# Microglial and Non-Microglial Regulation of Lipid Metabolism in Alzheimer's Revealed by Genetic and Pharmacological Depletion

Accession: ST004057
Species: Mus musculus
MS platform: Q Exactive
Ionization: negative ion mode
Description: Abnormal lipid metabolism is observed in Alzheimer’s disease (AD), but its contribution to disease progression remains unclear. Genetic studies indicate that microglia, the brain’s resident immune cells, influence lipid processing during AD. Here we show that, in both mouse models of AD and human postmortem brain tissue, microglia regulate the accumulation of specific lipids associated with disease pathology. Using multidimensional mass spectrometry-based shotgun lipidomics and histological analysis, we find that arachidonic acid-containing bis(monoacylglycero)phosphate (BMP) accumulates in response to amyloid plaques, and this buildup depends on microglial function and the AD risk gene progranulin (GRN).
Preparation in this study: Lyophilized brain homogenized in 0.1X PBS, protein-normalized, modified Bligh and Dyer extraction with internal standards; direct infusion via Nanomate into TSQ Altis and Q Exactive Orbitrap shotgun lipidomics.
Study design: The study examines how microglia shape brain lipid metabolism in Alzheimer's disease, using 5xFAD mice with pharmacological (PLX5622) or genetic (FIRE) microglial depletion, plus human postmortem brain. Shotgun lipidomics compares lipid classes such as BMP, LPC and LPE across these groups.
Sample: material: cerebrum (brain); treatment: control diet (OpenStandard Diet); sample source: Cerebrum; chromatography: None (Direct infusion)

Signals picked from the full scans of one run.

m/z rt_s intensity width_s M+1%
863.607 175 3.4e4 4 -
727.545 175 3.4e4 4 -
623.466 175 3.4e4 5 -
584.416 175 3.3e4 9 -
926.424 175 3.3e4 9 -
857.929 175 3.2e4 8 -
783.435 175 3.2e4 4 -
593.492 175 3.2e4 4 -
692.444 175 3.1e4 4 -
844.605 175 3.0e4 5 -
876.621 175 3.0e4 3 -
578.912 175 3.0e4 6 -
734.970 175 2.8e4 7 -
800.542 175 2.8e4 9 -
796.390 175 2.7e4 3 -
655.309 175 2.6e4 4 -
672.879 175 2.6e4 9 -
815.419 175 2.6e4 6 -
730.545 175 2.5e4 7 -
794.568 175 2.5e4 8 -
840.932 175 2.4e4 7 -
622.956 175 2.3e4 5 -
719.397 175 2.2e4 4 -
606.888 175 2.1e4 5 -
836.942 176 4.0e4 7 -
834.569 177 5.1e4 6 -
685.516 177 2.6e4 10 -
759.464 178 8.6e4 8 -
917.486 178 6.3e4 7 -
599.319 178 4.6e4 3 -
569.309 178 4.4e4 3 -
633.332 178 4.1e4 9 -
729.455 178 3.8e4 9 -
685.319 178 2.6e4 4 -
625.953 178 2.4e4 3 -
613.385 178 2.4e4 4 -
565.282 178 2.1e4 3 -
882.847 178 6.0e4 9 -
566.952 178 5.2e4 4 -
973.781 179 1.2e5 4 -
858.925 179 1.2e5 4 -
748.519 179 1.0e5 9 -
925.923 179 1.0e5 4 -
565.437 179 8.6e4 4 -
610.450 179 8.5e4 9 -
859.521 179 7.6e4 4 -
797.531 179 7.5e4 4 -
812.540 179 7.5e4 7 -
709.369 179 6.9e4 4 -
726.943 179 6.5e4 4 -
695.476 179 6.1e4 4 -
699.495 179 6.0e4 8 -
684.539 179 5.7e4 4 -
941.920 179 5.6e4 3 -
991.915 179 5.5e4 3 -
835.585 179 5.4e4 9 -
708.935 179 5.3e4 4 -
833.552 179 4.8e4 8 -
864.566 179 4.8e4 4 -
770.951 179 4.3e4 8 -
722.512 179 4.3e4 4 -
870.944 179 4.2e4 9 -
750.481 179 3.9e4 9 -
941.803 179 3.8e4 8 -
576.447 179 3.8e4 4 -
988.841 179 3.6e4 9 -
934.940 179 3.6e4 9 -
815.562 179 3.5e4 9 -
776.507 179 3.4e4 9 -
968.942 179 3.4e4 4 -
970.937 179 3.3e4 7 -
700.937 179 3.3e4 3 -
957.129 179 3.2e4 4 -
759.436 179 3.0e4 9 -
992.418 179 2.9e4 5 -
770.504 179 2.9e4 4 -
833.929 179 2.7e4 4 -
584.355 179 2.7e4 4 -
594.289 179 2.6e4 5 -
850.520 179 2.6e4 4 -
572.430 179 2.5e4 4 -
976.926 179 2.2e4 6 -
818.840 179 2.2e4 8 -
733.413 180 3.8e4 8 -
704.406 180 3.8e4 4 -
997.825 180 3.0e4 3 -
768.544 180 2.4e4 6 -
749.994 183 1.6e5 5 -
746.511 183 1.5e5 3 -
761.492 183 1.4e5 2 81
828.460 183 1.3e5 3 -
737.491 183 1.3e5 3 -
816.574 183 1.2e5 5 -
878.601 183 1.2e5 7 -
762.506 183 1.2e5 3 -
865.500 183 1.1e5 9 -
943.538 183 1.1e5 3 -
735.978 183 1.1e5 7 124
775.546 183 1.0e5 5 -
888.479 183 9.9e4 3 -
904.616 183 9.9e4 5 53
878.495 183 9.8e4 8 -
863.563 183 9.4e4 5 -
750.542 183 9.3e4 8 -
808.511 183 8.9e4 9 -
693.445 183 8.6e4 3 -
760.986 183 8.5e4 8 -
793.436 183 8.4e4 3 -
630.376 183 8.0e4 8 -
660.447 183 7.6e4 3 -
688.481 183 7.6e4 3 -
804.516 183 7.2e4 4 -
769.500 183 6.8e4 9 -
979.130 183 6.6e4 8 -
742.385 183 6.6e4 8 -
833.552 183 6.4e4 7 -
663.422 183 6.4e4 8 -
699.495 183 6.1e4 9 43
640.947 183 5.0e4 3 -
792.542 183 4.5e4 9 -
812.443 183 4.5e4 7 -
695.462 183 3.1e4 8 -
747.495 183 2.9e4 18 -
892.616 183 2.9e4 5 -
855.499 183 2.8e4 7 -
876.586 183 2.8e4 3 -
655.420 183 2.8e4 6 -
605.456 183 2.8e4 4 -
807.550 183 2.7e4 4 -
700.415 183 2.6e4 7 -
796.510 183 2.5e4 3 -
662.339 183 2.4e4 9 -
567.435 183 2.4e4 3 -
862.557 183 2.4e4 8 -
645.911 183 2.3e4 5 -
601.951 183 2.3e4 3 -
746.486 183 2.1e4 4 -
890.635 184 1.3e5 4 -
724.986 184 1.0e5 4 -
748.986 184 9.7e4 4 -
888.556 184 8.8e4 5 -
593.449 184 8.5e4 4 -
859.522 184 8.3e4 4 -
748.521 184 7.2e4 4 -
812.541 184 7.1e4 3 -
726.500 184 6.3e4 3 -
834.571 184 6.0e4 4 -
599.319 184 3.7e4 12 -
623.571 184 3.5e4 14 -
569.309 184 2.7e4 4 -
806.495 187 6.4e4 8 -
974.552 187 2.6e4 5 -
584.416 187 2.4e4 5 -
817.933 187 2.2e4 7 -
761.899 187 2.1e4 5 -
625.941 187 1.6e5 4 -
791.539 187 1.4e5 9 -
958.919 187 1.4e5 5 -
690.943 187 1.3e5 4 -
575.945 187 1.3e5 4 -
875.926 187 1.2e5 4 -
590.949 187 1.2e5 4 -
842.930 187 1.2e5 4 -
626.949 187 1.2e5 4 -
833.515 187 1.2e5 4 -
853.844 187 1.1e5 4 -
641.946 187 1.1e5 4 -
591.949 187 1.1e5 4 -
565.437 187 1.0e5 3 -
972.831 187 1.0e5 4 -
608.951 187 1.0e5 4 53
691.943 187 9.7e4 5 -
984.824 187 9.7e4 8 -
832.547 187 9.5e4 4 -
909.547 187 9.1e4 4 58
624.952 187 9.1e4 4 -
610.450 187 8.7e4 8 -
975.919 187 8.1e4 6 -
974.785 187 8.0e4 3 -
617.945 187 7.6e4 8 -
752.847 187 7.5e4 4 -
680.955 187 7.5e4 4 -
772.484 187 7.0e4 8 -
743.439 187 7.0e4 8 -
773.530 187 6.6e4 4 -
791.935 187 6.4e4 2 -
825.546 187 6.2e4 8 -
718.464 187 6.0e4 8 53
684.539 187 5.9e4 8 -
809.935 187 5.5e4 4 -
726.541 187 5.5e4 4 -
634.946 187 5.5e4 4 -
907.925 187 4.5e4 12 -
574.956 187 4.3e4 4 -
800.931 187 4.2e4 6 -
704.406 187 4.1e4 5 -
768.955 187 3.9e4 5 -
995.124 187 3.7e4 8 -
970.937 187 3.5e4 5 -
642.448 187 3.4e4 8 -
